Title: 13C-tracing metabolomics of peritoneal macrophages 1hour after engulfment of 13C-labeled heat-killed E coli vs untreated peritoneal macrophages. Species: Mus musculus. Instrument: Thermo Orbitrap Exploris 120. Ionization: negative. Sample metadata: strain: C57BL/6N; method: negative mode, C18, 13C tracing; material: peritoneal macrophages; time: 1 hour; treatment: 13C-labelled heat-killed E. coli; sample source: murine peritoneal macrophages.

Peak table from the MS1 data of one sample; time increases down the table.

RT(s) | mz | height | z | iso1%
133 | 255.160 | 1.7e5 | - | -
133 | 654.360 | 1.7e5 | - | -
133 | 217.072 | 1.6e5 | - | -
133 | 239.092 | 1.3e5 | - | -
134 | 474.388 | 5.1e5 | - | -
134 | 90.946 | 4.5e5 | - | -
134 | 239.165 | 3.0e5 | - | -
134 | 406.263 | 2.0e5 | - | -
134 | 422.302 | 1.9e5 | - | -
134 | 419.229 | 1.3e5 | - | -
134 | 90.834 | 1.0e6 | - | -
134 | 295.228 | 6.2e5 | - | -
134 | 161.914 | 3.8e5 | - | -
134 | 132.900 | 2.6e5 | - | -
134 | 612.386 | 2.6e5 | - | -
134 | 160.038 | 2.3e5 | - | -
134 | 319.228 | 1.7e5 | - | -
134 | 741.472 | 1.4e5 | - | -
134 | 283.228 | 8.3e5 | - | -
134 | 97.328 | 7.5e5 | - | -
134 | 135.895 | 6.5e5 | - | -
134 | 256.236 | 5.6e5 | - | -
134 | 366.164 | 5.0e5 | - | -
134 | 873.538 | 4.6e5 | - | -
134 | 96.392 | 3.6e5 | - | -
134 | 387.294 | 3.6e5 | - | -
134 | 307.205 | 3.5e5 | - | -
134 | 339.254 | 3.2e5 | - | -
134 | 381.195 | 3.2e5 | - | -
134 | 499.328 | 2.0e5 | - | -
134 | 842.981 | 1.7e5 | - | -
134 | 216.854 | 1.5e5 | - | -
134 | 287.150 | 1.5e5 | - | -
134 | 289.166 | 1.4e5 | - | -
134 | 738.542 | 1.4e5 | - | -
134 | 611.402 | 5.7e5 | 1 | 61
134 | 597.529 | 4.3e5 | - | -
134 | 429.214 | 3.8e5 | - | -
134 | 779.592 | 3.5e5 | - | -
134 | 405.286 | 2.9e5 | - | -
134 | 551.363 | 2.6e5 | - | -
134 | 409.262 | 2.2e5 | - | -
135 | 702.597 | 8.4e5 | 1 | 30
135 | 632.493 | 6.1e5 | - | -
135 | 687.579 | 2.8e5 | - | -
135 | 201.113 | 2.0e5 | - | -
135 | 343.177 | 1.4e5 | - | -
135 | 372.294 | 1.2e5 | - | -
135 | 799.661 | 9.9e5 | - | -
135 | 881.519 | 9.2e5 | 1 | 54
135 | 594.376 | 5.2e5 | - | -
135 | 847.625 | 3.6e5 | - | -
135 | 399.275 | 3.6e5 | - | -
135 | 427.306 | 2.4e5 | - | -
135 | 66.010 | 1.8e5 | - | -
135 | 483.333 | 1.7e5 | - | -
135 | 792.638 | 1.6e5 | - | -
135 | 575.417 | 1.5e5 | - | -
135 | 91.305 | 1.4e5 | - | -
135 | 521.397 | 1.3e5 | - | -
135 | 802.671 | 8.9e5 | - | -
135 | 798.658 | 6.5e5 | - | -
135 | 796.651 | 6.0e5 | - | -
135 | 801.668 | 5.4e5 | - | -
135 | 797.654 | 5.3e5 | - | -
135 | 780.597 | 5.1e5 | 1 | 44
135 | 795.648 | 4.1e5 | - | -
135 | 763.540 | 3.6e5 | - | -
135 | 408.269 | 3.3e5 | - | -
135 | 525.201 | 2.4e5 | - | -
135 | 357.265 | 2.3e5 | - | -
135 | 561.438 | 2.3e5 | - | -
135 | 677.449 | 2.1e5 | - | -
135 | 271.119 | 2.1e5 | - | -
135 | 97.579 | 1.6e5 | - | -
135 | 842.592 | 1.5e5 | - | -
135 | 255.124 | 1.5e5 | - | -
135 | 799.523 | 8.4e5 | 1 | 59
135 | 88.167 | 7.5e5 | - | -
135 | 221.155 | 7.4e5 | - | -
135 | 806.501 | 3.5e5 | - | -
135 | 615.361 | 2.9e5 | - | -
135 | 88.279 | 2.8e5 | - | -
135 | 481.302 | 2.4e5 | - | -
135 | 732.483 | 2.1e5 | - | -
135 | 397.296 | 2.1e5 | - | -
135 | 343.995 | 1.9e5 | - | -
135 | 441.322 | 1.7e5 | - | -
136 | 764.548 | 6.3e5 | 1 | 52
136 | 849.538 | 5.8e5 | 1 | 49
136 | 837.548 | 4.9e5 | - | -
136 | 846.623 | 4.3e5 | - | -
136 | 794.644 | 3.4e5 | - | -
136 | 93.725 | 3.3e5 | - | -
136 | 745.558 | 2.9e5 | - | -
136 | 778.595 | 1.5e5 | - | -
136 | 197.155 | 8.2e5 | - | -
136 | 345.243 | 3.0e5 | - | -
136 | 527.450 | 2.7e5 | - | -
136 | 281.212 | 1.7e5 | - | -
136 | 787.532 | 5.2e5 | - | -
136 | 613.033 | 4.5e5 | - | -
136 | 429.333 | 4.2e5 | - | -
136 | 863.565 | 3.0e5 | 1 | 67
136 | 519.348 | 2.3e5 | - | -
136 | 82.614 | 1.8e5 | - | -
136 | 769.538 | 1.7e5 | - | -
136 | 110.976 | 1.4e5 | - | -
136 | 343.249 | 1.2e5 | - | -
137 | 822.558 | 6.5e5 | - | -
137 | 812.545 | 5.5e5 | - | -
137 | 800.665 | 4.0e5 | - | -
137 | 790.538 | 3.2e5 | - | -
137 | 424.274 | 2.9e5 | - | -
137 | 527.254 | 2.3e5 | - | -
137 | 593.373 | 1.0e6 | - | -
137 | 875.554 | 9.6e5 | 1 | 55
137 | 96.615 | 7.2e5 | - | -
137 | 355.286 | 5.3e5 | - | -
137 | 96.727 | 3.2e5 | - | -
137 | 470.286 | 2.5e5 | - | -
137 | 814.559 | 2.3e5 | - | -
137 | 227.015 | 2.1e5 | - | -
137 | 411.312 | 1.8e5 | - | -
137 | 249.078 | 1.6e5 | - | -
137 | 368.193 | 1.4e5 | - | -
137 | 826.596 | 1.3e5 | - | -
137 | 211.134 | 1.2e5 | - | -
137 | 371.280 | 3.7e5 | - | -
137 | 528.274 | 3.5e5 | - | -
137 | 413.291 | 3.3e5 | - | -
137 | 838.560 | 3.3e5 | - | -
137 | 332.174 | 2.1e5 | - | -
137 | 427.343 | 1.6e5 | - | -
137 | 339.193 | 1.4e5 | - | -
137 | 148.953 | 1.3e5 | - | -
137 | 472.258 | 1.9e5 | - | -
137 | 301.129 | 1.4e5 | - | -
137 | 215.165 | 1.2e5 | - | -
138 | 627.539 | 7.6e5 | 1 | 30
138 | 233.155 | 7.5e5 | - | -
138 | 614.358 | 7.2e5 | - | -
138 | 491.360 | 4.8e5 | - | -
138 | 572.482 | 2.6e5 | - | -
138 | 173.082 | 1.7e5 | - | -
138 | 271.119 | 1.7e5 | - | -
138 | 229.072 | 1.3e5 | - | -
138 | 786.529 | 1.1e6 | - | -
138 | 775.523 | 8.2e5 | 1 | 38
138 | 285.244 | 7.4e5 | - | -
138 | 85.501 | 6.8e5 | - | -
138 | 299.259 | 6.1e5 | - | -
138 | 603.449 | 4.1e5 | - | -
138 | 767.543 | 3.7e5 | 1 | 63
138 | 813.548 | 3.3e5 | - | -
138 | 723.497 | 2.4e5 | - | -
138 | 227.129 | 2.3e5 | - | -
138 | 611.329 | 2.1e5 | - | -
138 | 506.289 | 2.0e5 | - | -
138 | 333.220 | 1.6e5 | - | -
138 | 80.917 | 1.0e6 | - | -
138 | 243.160 | 2.2e5 | - | -
138 | 795.549 | 1.6e5 | - | -
138 | 87.617 | 1.4e5 | - | -
138 | 747.518 | 6.1e5 | - | -
138 | 761.516 | 3.6e5 | - | -
138 | 809.556 | 3.5e5 | - | -
138 | 725.616 | 2.0e5 | - | -
138 | 725.532 | 2.0e5 | - | -
138 | 590.267 | 1.9e5 | - | -
139 | 91.169 | 8.6e5 | - | -
139 | 602.482 | 6.1e5 | 1 | 35
139 | 83.025 | 5.0e5 | - | -
139 | 505.375 | 4.6e5 | 1 | 42
139 | 833.517 | 2.6e5 | - | -
139 | 446.242 | 2.3e5 | - | -
139 | 754.503 | 2.2e5 | - | -
139 | 389.342 | 2.2e5 | - | -
139 | 389.255 | 2.2e5 | - | -
139 | 796.551 | 2.1e5 | - | -
139 | 459.327 | 1.9e5 | - | -
139 | 868.607 | 1.9e5 | - | -
139 | 614.563 | 1.8e5 | - | -
139 | 98.025 | 1.6e5 | - | -
139 | 653.460 | 1.4e5 | - | -
139 | 166.040 | 5.1e5 | - | -
139 | 149.010 | 4.9e5 | - | -
139 | 851.553 | 4.7e5 | - | -
139 | 798.559 | 4.1e5 | - | -
139 | 423.074 | 3.7e5 | - | -
139 | 373.187 | 1.4e5 | - | -
139 | 777.564 | 1.3e5 | - | -
139 | 91.281 | 6.7e5 | - | -
139 | 745.530 | 4.8e5 | - | -
139 | 241.072 | 3.8e5 | - | -
139 | 733.502 | 3.8e5 | - | -
139 | 93.949 | 3.7e5 | - | -
139 | 204.881 | 3.5e5 | - | -
139 | 167.038 | 3.1e5 | - | -
139 | 837.578 | 2.5e5 | - | -
